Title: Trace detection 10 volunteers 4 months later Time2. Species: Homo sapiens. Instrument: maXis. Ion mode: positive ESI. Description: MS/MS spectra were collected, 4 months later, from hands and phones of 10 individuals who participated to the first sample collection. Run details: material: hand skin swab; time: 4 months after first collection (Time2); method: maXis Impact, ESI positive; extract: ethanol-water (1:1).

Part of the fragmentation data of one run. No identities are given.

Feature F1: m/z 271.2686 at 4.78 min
109.0984 : 211
133.1013 : 201
158.9594 : 232
159.0222 : 194
190.0878 : 194
208.1756 : 194
217.1902 : 173
229.2166 : 218
231.9547 : 208
240.2319 : 1000
241.2383 : 197
253.9592 : 173
254.2133 : 208
254.2441 : 436

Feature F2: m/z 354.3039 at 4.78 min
93.0665 : 429
167.0999 : 492
256.8377 : 421
259.2387 : 468
269.1109 : 452
282.2867 : 643
290.0729 : 437
313.2001 : 461
320.2525 : 619
321.2109 : 445
321.2589 : 754
337.2737 : 1000
347.1839 : 540
352.2755 : 461

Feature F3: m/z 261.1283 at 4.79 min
99.0781 : 693
113.9593 : 862
140.0271 : 831
161.1273 : 738
177.0441 : 646
201.0190 : 492
217.0993 : 1000
225.7616 : 569
230.0973 : 923
239.0926 : 969
243.1659 : 431
249.1329 : 569
255.0515 : 754
257.1759 : 754

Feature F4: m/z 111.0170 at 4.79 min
79.0188 : 589
88.0255 : 520
91.0272 : 481
97.0266 : 411
99.0128 : 589
100.0096 : 550
100.0273 : 1000
109.0224 : 612
109.0564 : 124

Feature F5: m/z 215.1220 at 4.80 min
105.0549 : 1000
106.0572 : 77
111.0796 : 106
123.0651 : 129
162.0986 : 86
171.0393 : 79
172.9734 : 77
176.0390 : 115
188.9669 : 74
193.0764 : 108
193.1013 : 103
197.1156 : 69
202.1151 : 99
208.0260 : 87

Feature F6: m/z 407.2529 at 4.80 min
105.0531 : 865
139.0525 : 388
170.1684 : 455
193.0764 : 388
215.1236 : 820
265.1421 : 466
269.1334 : 343
277.1326 : 337
286.1403 : 371
293.1755 : 472
387.1348 : 405
400.7148 : 399
405.1939 : 449
407.2508 : 1000

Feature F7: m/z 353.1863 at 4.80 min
123.1169 : 448
126.0894 : 478
147.0583 : 441
168.9814 : 551
169.0875 : 463
258.1723 : 463
302.2480 : 882
307.2021 : 485
311.3133 : 647
314.1584 : 493
320.2555 : 603
321.2599 : 493
333.1401 : 485
351.2090 : 1000

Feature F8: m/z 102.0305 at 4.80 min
79.0171 : 618
84.9548 : 158
87.1147 : 89
88.0220 : 1000
90.0178 : 224
91.0262 : 341
91.0784 : 25
92.1146 : 69
97.0283 : 628
100.0323 : 298

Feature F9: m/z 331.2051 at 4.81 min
125.0945 : 259
127.0792 : 208
167.0646 : 199
168.0694 : 208
171.0990 : 722
189.1085 : 1000
211.1088 : 208
228.1088 : 218
231.1307 : 230
261.1453 : 196
298.1342 : 224
313.2008 : 360
314.2096 : 237
315.1151 : 252

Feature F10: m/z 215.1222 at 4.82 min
105.0544 : 1000
106.0575 : 146
115.0751 : 157
123.0771 : 121
123.1125 : 131
133.9313 : 126
151.0700 : 144
174.9602 : 154
178.9263 : 146
183.1547 : 149
189.1584 : 134
193.1040 : 154
196.0926 : 100
202.1263 : 105

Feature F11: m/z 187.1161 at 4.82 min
117.9495 : 742
122.1031 : 1000
124.0417 : 773
125.0256 : 712
125.9821 : 621
139.0230 : 1000
145.0163 : 727
145.9232 : 621
163.9765 : 727
164.0811 : 757
172.0167 : 682

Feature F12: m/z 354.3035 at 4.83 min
149.0926 : 423
155.1927 : 416
167.1031 : 557
239.1292 : 430
240.0780 : 457
240.1027 : 537
282.2861 : 900
303.2521 : 450
304.2303 : 557
311.3215 : 497
320.2564 : 1000
321.2639 : 645
337.2831 : 591
352.2487 : 651

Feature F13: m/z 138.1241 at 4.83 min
111.0963 : 273
138.1268 : 1000

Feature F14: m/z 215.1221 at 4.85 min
85.0613 : 294
97.9895 : 406
105.0565 : 1000
124.0330 : 394
151.9791 : 369
161.1289 : 275
169.0877 : 375
184.1015 : 425
191.9582 : 350
193.0794 : 350
193.9598 : 356
197.1465 : 350
202.0870 : 431
203.1266 : 481

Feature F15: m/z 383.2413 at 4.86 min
97.1030 : 302
112.0446 : 298
158.0409 : 446
215.1331 : 316
226.2170 : 442
235.1666 : 302
243.1192 : 377
259.1200 : 344
294.1751 : 344
324.2389 : 1000
324.9060 : 330
365.2596 : 367
381.2010 : 414
381.2309 : 460

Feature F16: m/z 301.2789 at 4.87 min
95.0838 : 18
97.1050 : 17
137.0870 : 19
173.0942 : 15
183.1735 : 22
218.1358 : 17
226.2164 : 29
233.0699 : 15
240.2323 : 1000
241.2364 : 184
256.8856 : 20
263.9675 : 18
281.1565 : 16
285.1888 : 15

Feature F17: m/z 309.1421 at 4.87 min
105.0636 : 424
124.1173 : 430
133.0650 : 397
137.0614 : 669
161.0540 : 662
162.0652 : 1000
163.1078 : 424
179.0850 : 430
185.1022 : 464
229.0872 : 629
235.0726 : 603
262.1340 : 430
288.1779 : 483
307.1853 : 623

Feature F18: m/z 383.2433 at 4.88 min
109.0481 : 402
158.0383 : 1000
169.1395 : 397
188.1200 : 386
223.1675 : 380
226.2168 : 582
248.1821 : 359
295.9976 : 332
308.2396 : 603
313.2565 : 386
321.1824 : 353
324.2372 : 772
347.1284 : 402
372.6821 : 332

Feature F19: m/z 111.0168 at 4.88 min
79.0038 : 434
79.0197 : 814
82.8946 : 115
88.0040 : 513
88.0208 : 566
96.0079 : 504
97.0284 : 1000
100.0234 : 496
101.0871 : 389
102.0238 : 504
105.0167 : 487
109.0398 : 646

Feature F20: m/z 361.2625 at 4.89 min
115.0857 : 19
195.0366 : 18
207.1314 : 17
226.2162 : 1000
227.2186 : 209
228.2229 : 18
240.2301 : 47
245.1404 : 22
287.2592 : 18
298.2682 : 27
301.2040 : 23
331.1598 : 20
340.0632 : 19
359.2281 : 18

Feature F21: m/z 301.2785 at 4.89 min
97.0990 : 41
131.9967 : 44
133.0989 : 38
169.0617 : 42
228.9573 : 38
240.2317 : 1000
240.2729 : 44
241.2347 : 254
252.0248 : 43
265.1422 : 51
267.1260 : 40
288.1470 : 49
290.1404 : 50
301.2825 : 621

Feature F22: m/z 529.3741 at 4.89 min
76.0388 : 482
107.0804 : 378
113.0622 : 372
123.1181 : 610
124.0817 : 395
140.1417 : 1000
173.0887 : 366
227.1510 : 494
256.9618 : 395
301.1778 : 390
482.3834 : 494
483.3816 : 610
527.2850 : 733
527.3291 : 425

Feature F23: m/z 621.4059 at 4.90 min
133.0874 : 531
147.1235 : 566
256.1585 : 540
335.1885 : 575
359.2045 : 593
415.2330 : 832
431.2266 : 629
580.4039 : 558
601.3510 : 593
603.3097 : 823
614.9609 : 629
619.3459 : 1000
619.3652 : 549
619.3778 : 876

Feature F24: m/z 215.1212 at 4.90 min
105.0540 : 1000
106.0552 : 495
112.0508 : 349
171.9698 : 679
183.0094 : 330
184.9070 : 440
185.2184 : 92
190.0025 : 550
191.9608 : 514

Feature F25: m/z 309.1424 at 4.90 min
83.0831 : 401
105.0675 : 394
159.0822 : 380
162.0670 : 1000
176.0866 : 423
183.0298 : 444
188.0843 : 380
210.1182 : 430
214.1416 : 458
241.1401 : 486
291.1986 : 408
292.1746 : 430
299.1557 : 458
301.0969 : 458

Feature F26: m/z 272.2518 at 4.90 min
85.0613 : 408
104.0683 : 1000
121.1002 : 354
134.0996 : 408
138.9363 : 395
157.1502 : 354
161.8048 : 415
187.1165 : 381
233.1533 : 381
236.0921 : 401
242.1270 : 381
252.1638 : 456
255.1879 : 367
264.1547 : 415

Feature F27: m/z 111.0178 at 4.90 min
79.0155 : 572
79.0656 : 79
87.0033 : 298
88.0245 : 400
89.0273 : 214
97.0068 : 293
97.0275 : 1000
98.0052 : 181
99.9178 : 88
100.0109 : 279
102.0337 : 265
106.0101 : 298
111.0167 : 256

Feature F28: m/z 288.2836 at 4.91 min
97.0991 : 549
106.0871 : 761
113.0594 : 619
187.1303 : 478
219.0920 : 504
241.2269 : 478
254.2383 : 513
255.1022 : 566
266.1479 : 611
267.1164 : 549
268.1322 : 540
270.2090 : 513
271.2288 : 690
286.2868 : 1000

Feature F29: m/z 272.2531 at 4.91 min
93.0665 : 266
101.0991 : 223
104.0693 : 1000
105.0554 : 205
113.0602 : 284
126.0516 : 183
171.0420 : 262
184.8882 : 197
217.2195 : 231
235.0018 : 218
237.1791 : 284
254.2034 : 275
264.0417 : 188
270.0814 : 231

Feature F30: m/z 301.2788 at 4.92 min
113.0581 : 101
145.9094 : 80
153.1295 : 75
165.0310 : 92
203.9870 : 78
214.1475 : 78
235.0903 : 94
238.0995 : 84
240.2311 : 1000
241.2302 : 177
250.1296 : 95
261.9405 : 94
276.9672 : 75
285.2760 : 95

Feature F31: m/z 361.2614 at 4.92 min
123.1148 : 61
156.9408 : 65
165.0259 : 62
171.1019 : 66
173.1202 : 60
202.1153 : 61
226.2159 : 1000
227.1318 : 68
227.2184 : 175
234.0722 : 65
243.1192 : 65
297.1044 : 68
330.1792 : 74
359.1859 : 60

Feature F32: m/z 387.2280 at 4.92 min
95.0837 : 750
105.0717 : 842
139.1147 : 842
141.0463 : 750
175.0398 : 842
175.1161 : 816
191.0328 : 789
230.1093 : 1000
245.0595 : 763
291.1415 : 776
293.2235 : 750
369.1670 : 842
370.2767 : 908
381.1359 : 816

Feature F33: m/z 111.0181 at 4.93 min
86.0739 : 98
87.0033 : 258
88.0039 : 541
88.0222 : 1000
91.0234 : 242
92.0039 : 325
96.0117 : 268
97.0285 : 273
100.0121 : 325
102.0277 : 82
104.0906 : 170
108.0072 : 119

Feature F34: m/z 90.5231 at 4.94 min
75.0080 : 205
79.0173 : 916
84.0183 : 214
88.0204 : 1000

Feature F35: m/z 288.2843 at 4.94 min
88.0723 : 270
99.1178 : 313
106.0863 : 1000
120.0623 : 280
135.0464 : 313
137.9693 : 365
213.1499 : 247
216.1767 : 280
231.0887 : 284
256.1716 : 280
263.9319 : 280
269.1861 : 265
270.2758 : 261
274.1163 : 280

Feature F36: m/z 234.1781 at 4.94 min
97.9916 : 508
133.1014 : 377
174.1169 : 354
177.1104 : 423
178.0732 : 485
193.1210 : 369
205.7819 : 485
205.9504 : 385
210.1012 : 469
210.1214 : 400
211.1294 : 369
213.0511 : 346
226.0219 : 400
234.1819 : 1000

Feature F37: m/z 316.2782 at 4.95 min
174.1064 : 111
248.2416 : 130
250.2486 : 393
251.2534 : 176
256.1047 : 135
257.1144 : 113
260.2354 : 229
264.2360 : 118
278.2451 : 123
280.2625 : 1000
281.2651 : 166
284.1445 : 152
297.1938 : 118
316.2754 : 150

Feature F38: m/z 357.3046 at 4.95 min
143.1198 : 136
153.0909 : 168
227.1873 : 145
230.1065 : 147
254.2486 : 1000
255.2509 : 564
263.2049 : 131
309.1558 : 127
316.1375 : 127
319.2237 : 141
333.1734 : 138
341.1914 : 171
348.1897 : 134
353.1241 : 131

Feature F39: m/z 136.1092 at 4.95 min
84.9586 : 111
117.9584 : 81
118.9635 : 111
120.0776 : 118
136.1125 : 1000

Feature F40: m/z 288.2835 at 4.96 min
88.0739 : 177
97.8928 : 168
106.0847 : 1000
167.0310 : 203
185.1369 : 174
189.1073 : 189
219.8553 : 165
226.2163 : 206
226.2428 : 168
244.0942 : 180
244.2528 : 162
260.1522 : 183
270.1332 : 195
286.2579 : 233

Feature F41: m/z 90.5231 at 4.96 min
78.9965 : 511
79.0166 : 595
87.9992 : 504
88.0179 : 1000

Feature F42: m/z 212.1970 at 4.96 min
109.0977 : 64
125.9845 : 65
131.0835 : 56
139.0722 : 69
143.9922 : 63
144.0806 : 74
158.0845 : 62
167.1387 : 55
175.0763 : 62
175.1053 : 71
182.0372 : 65
188.0895 : 154
201.1032 : 89
212.1983 : 1000

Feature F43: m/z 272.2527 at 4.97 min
81.0708 : 809
99.0759 : 868
104.0717 : 706
105.0715 : 721
119.0500 : 956
149.1372 : 735
162.0833 : 1000
169.1210 : 765
187.1245 : 706
214.0772 : 706
240.2313 : 823
241.0842 : 809
250.1008 : 941
268.9047 : 897

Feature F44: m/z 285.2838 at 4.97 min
83.0830 : 316
95.0874 : 263
156.0517 : 306
163.1476 : 263
172.0662 : 316
176.9643 : 234
185.0638 : 325
202.0696 : 316
227.0608 : 287
230.0878 : 263
240.2306 : 1000
245.0809 : 249
255.1240 : 234
262.9234 : 297

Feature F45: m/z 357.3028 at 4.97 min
116.0636 : 337
124.0173 : 322
163.1086 : 322
175.0763 : 322
219.0916 : 307
254.2448 : 1000
255.2563 : 628
271.1285 : 382
274.8608 : 292
280.1589 : 322
311.1739 : 367
312.2948 : 352
338.6623 : 362
341.2352 : 422

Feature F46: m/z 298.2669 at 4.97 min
83.0467 : 315
133.0619 : 348
137.1333 : 300
145.0977 : 438
169.0835 : 310
184.1390 : 300
214.9196 : 310
225.0917 : 305
240.2291 : 422
254.1046 : 321
263.2333 : 294
278.0741 : 321
280.2626 : 1000
298.2704 : 957

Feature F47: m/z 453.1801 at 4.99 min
125.0989 : 544
181.1239 : 633
201.1652 : 564
282.8568 : 663
301.7598 : 703
305.1262 : 624
337.1986 : 544
383.1542 : 544
389.2125 : 673
403.1482 : 703
425.2580 : 644
430.1643 : 554
450.7636 : 564
451.2693 : 1000

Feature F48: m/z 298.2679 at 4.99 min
105.0653 : 306
121.1044 : 426
127.1171 : 333
133.0643 : 754
171.9408 : 361
208.9395 : 306
239.1027 : 432
247.0914 : 301
253.0744 : 344
257.2397 : 290
262.2556 : 497
280.2579 : 1000
281.2725 : 295
298.2673 : 388

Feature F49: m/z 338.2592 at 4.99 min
98.9788 : 658
146.0894 : 685
175.1183 : 737
198.1113 : 711
207.0938 : 790
224.1354 : 1000
225.1244 : 685
237.0744 : 685
265.1450 : 842
275.1379 : 763
285.0871 : 961
317.0821 : 750
317.1353 : 869
320.1372 : 737

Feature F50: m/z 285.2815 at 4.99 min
130.0623 : 137
133.0642 : 204
135.1200 : 130
155.1082 : 132
209.1496 : 125
219.1033 : 123
226.2117 : 204
240.2296 : 1000
242.7526 : 125
243.1745 : 139
248.2503 : 118
249.1888 : 132
266.1700 : 169
270.2574 : 135

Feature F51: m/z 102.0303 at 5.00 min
78.9080 : 69
79.0158 : 506
79.1044 : 19
88.0213 : 1000
89.0201 : 102
90.0063 : 83
91.0273 : 99
92.9473 : 38
97.0231 : 70
98.0228 : 121
99.8559 : 76
100.0291 : 98
100.0928 : 48

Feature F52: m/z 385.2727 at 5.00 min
109.0977 : 336
179.9846 : 205
226.2154 : 1000
227.2176 : 282
249.1888 : 240
287.2694 : 718
288.2751 : 256
348.1626 : 221
364.1547 : 208
368.2581 : 461
369.6786 : 218
375.1671 : 215
383.2122 : 340
383.2507 : 244

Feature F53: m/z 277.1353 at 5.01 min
79.0903 : 718
98.9730 : 761
116.0658 : 1000
134.0673 : 747
152.0771 : 817
154.9969 : 704
165.0999 : 733
211.2129 : 859
211.9774 : 733
221.1825 : 733
224.0689 : 817
244.0851 : 704
244.1342 : 831
258.0668 : 676

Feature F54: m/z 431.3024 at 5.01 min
85.0667 : 72
129.0499 : 70
133.0632 : 239
153.0604 : 86
239.8839 : 73
249.1420 : 72
254.2473 : 1000
255.2493 : 149
279.1262 : 79
293.2130 : 78
297.1368 : 91
298.2717 : 415
299.2755 : 208
300.1341 : 71

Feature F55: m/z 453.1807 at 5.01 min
109.1020 : 225
169.0487 : 260
234.0750 : 260
245.1403 : 225
254.2539 : 229
335.2467 : 240
360.1745 : 236
368.1578 : 329
369.1666 : 329
387.1857 : 256
450.2846 : 349
451.2354 : 244
451.2717 : 283
453.1863 : 1000

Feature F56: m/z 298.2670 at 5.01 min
81.0726 : 660
125.0435 : 510
133.0681 : 1000
213.0507 : 720
214.0891 : 640
226.1562 : 650
229.0657 : 620
255.1624 : 600
257.2474 : 800
258.2747 : 580
279.2351 : 890
280.2675 : 880
282.0912 : 640
287.1478 : 590

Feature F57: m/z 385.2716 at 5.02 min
123.0816 : 305
172.0716 : 281
189.0353 : 271
195.0366 : 271
211.1493 : 286
226.2144 : 1000
266.2581 : 345
271.0862 : 335
284.2528 : 404
287.2700 : 315
325.1855 : 335
355.1854 : 286
380.2540 : 291
383.2655 : 345

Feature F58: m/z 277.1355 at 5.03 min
135.0810 : 676
163.0454 : 520
171.1410 : 755
189.0027 : 598
215.1332 : 627
220.1096 : 559
229.1142 : 549
234.2245 : 559
235.1297 : 588
244.1414 : 579
253.1416 : 1000
256.1110 : 569
256.1396 : 618
259.0624 : 588

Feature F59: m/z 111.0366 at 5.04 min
79.0140 : 684
87.0032 : 281
88.0031 : 261
88.0230 : 603
88.9992 : 302
91.8608 : 90
97.0089 : 352
97.0261 : 1000
98.0093 : 317
100.0094 : 327
100.0333 : 367
101.0111 : 261
111.0348 : 312

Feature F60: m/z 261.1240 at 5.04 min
95.0799 : 909
109.0959 : 878
185.0507 : 651
219.0715 : 727
222.1844 : 515
227.0943 : 1000
230.1668 : 969
236.9831 : 576
239.1203 : 666
239.1480 : 515
240.1062 : 878
248.1600 : 833
